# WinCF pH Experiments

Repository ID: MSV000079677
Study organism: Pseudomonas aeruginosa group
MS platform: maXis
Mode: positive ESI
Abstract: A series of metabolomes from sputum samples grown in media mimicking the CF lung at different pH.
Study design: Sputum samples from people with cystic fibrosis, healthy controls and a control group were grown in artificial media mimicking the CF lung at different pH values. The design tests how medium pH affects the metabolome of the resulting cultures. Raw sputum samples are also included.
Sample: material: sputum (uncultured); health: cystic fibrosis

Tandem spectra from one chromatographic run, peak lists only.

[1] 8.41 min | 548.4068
# m/z,Abundance
120.9673,75
138.0619,89
140.1413,90
147.0798,73
155.0089,163
183.0662,71
249.1913,76
264.2607,72
337.4161,90
376.3920,999
377.3941,274
389.1674,80
394.4002,666
395.4066,156
396.4034,122
474.3663,201
530.3900,159
531.3975,87

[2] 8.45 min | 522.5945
# m/z,Abundance
111.1137,52
119.0839,56
123.1151,54
155.0215,58
184.0727,70
201.1232,54
214.1686,74
267.2716,74
268.1856,64
270.3078,53
272.2930,69
301.0493,53
350.3756,152
351.3743,112
368.3891,219
382.3166,60
484.2473,56
522.5930,999

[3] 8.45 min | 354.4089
# m/z,Abundance
99.0817,146
108.0922,113
112.0839,139
113.0772,270
123.0798,113
124.0919,118
130.1562,148
148.0823,127
149.1314,122
161.1089,183
178.1301,167
184.0704,219
187.2262,115
242.2825,139
253.1959,122
331.2090,129
338.3447,132
354.4064,999

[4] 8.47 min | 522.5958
# m/z,Abundance
133.0840,53
157.0600,60
175.1317,68
176.8563,62
177.1074,52
184.0703,89
188.0785,66
256.2621,60
270.3264,74
282.3031,67
339.2997,52
350.3767,139
415.3698,61
479.2736,52
480.2639,56
504.3947,74
518.7362,70
522.5992,999

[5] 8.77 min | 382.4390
# m/z,Abundance
91.0577,124
111.0821,113
132.0059,140
137.1369,126
158.1880,142
161.1313,113
184.0704,172
184.1300,152
185.1509,99
187.2258,122
197.0867,101
214.2530,118
244.2643,148
254.2751,122
265.2618,126
320.3770,122
338.1539,128
382.4386,999

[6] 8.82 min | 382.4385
# m/z,Abundance
97.0756,118
111.0590,74
111.1177,72
123.1192,62
130.1557,90
147.0990,81
184.0718,134
187.2258,97
214.2525,168
227.2577,106
264.2735,111
268.0905,117
270.3246,108
309.0753,92
309.6801,106
359.9093,65
368.3831,81
382.4387,999

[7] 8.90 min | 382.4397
# m/z,Abundance
124.0720,65
130.1588,87
141.1317,67
155.1428,74
158.1918,97
184.0721,64
185.1189,77
212.2386,95
242.2931,70
244.2673,125
254.1647,84
270.3144,79
280.2953,67
304.0609,83
318.2182,61
341.2321,61
368.3344,60
382.4395,999

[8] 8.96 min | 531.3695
# m/z,Abundance
127.1593,247
130.0899,142
137.0943,156
138.0536,145
182.9639,193
208.1143,250
252.2600,119
264.2678,221
305.1182,136
359.2007,187
361.1923,999
362.1996,122
417.2485,766
419.2915,142
420.8029,159
469.2255,165
501.3446,142
529.2823,139

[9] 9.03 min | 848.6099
# m/z,Abundance
125.0012,78
184.0727,999
185.0769,169
245.2286,71
250.2486,335
251.2507,70
274.1260,88
476.4870,87
480.5113,77
488.4782,253
489.4798,92
494.5666,158
506.4909,581
506.5566,67
507.4918,182
511.5591,113
522.5883,79
551.4971,68

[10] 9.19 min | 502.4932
# m/z,Abundance
111.0822,171
121.1008,162
166.0995,122
184.0762,258
200.0560,149
209.1942,125
233.1874,140
241.2241,162
256.2539,134
273.2514,131
296.9760,127
319.1386,220
362.2819,160
375.2092,999
376.2065,476
431.2690,320
432.2684,234
487.3371,229

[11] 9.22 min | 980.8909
# m/z,Abundance
115.0791,141
118.0837,124
124.0820,164
204.0909,172
207.1236,124
215.1644,116
265.2894,151
319.2256,131
349.2424,151
494.5623,999
495.5708,260
496.5572,262
502.4960,169
503.4168,149
504.4922,159
522.6409,129
634.6266,144
782.5486,116

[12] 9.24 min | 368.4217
# m/z,Abundance
105.0675,88
108.0922,108
115.0835,132
125.1147,108
138.1345,104
149.1337,98
177.1604,108
179.0678,86
184.0629,84
227.0574,80
263.2668,92
264.2676,88
265.2670,146
308.3320,116
324.3283,88
339.3545,110
350.2390,104
368.4221,999
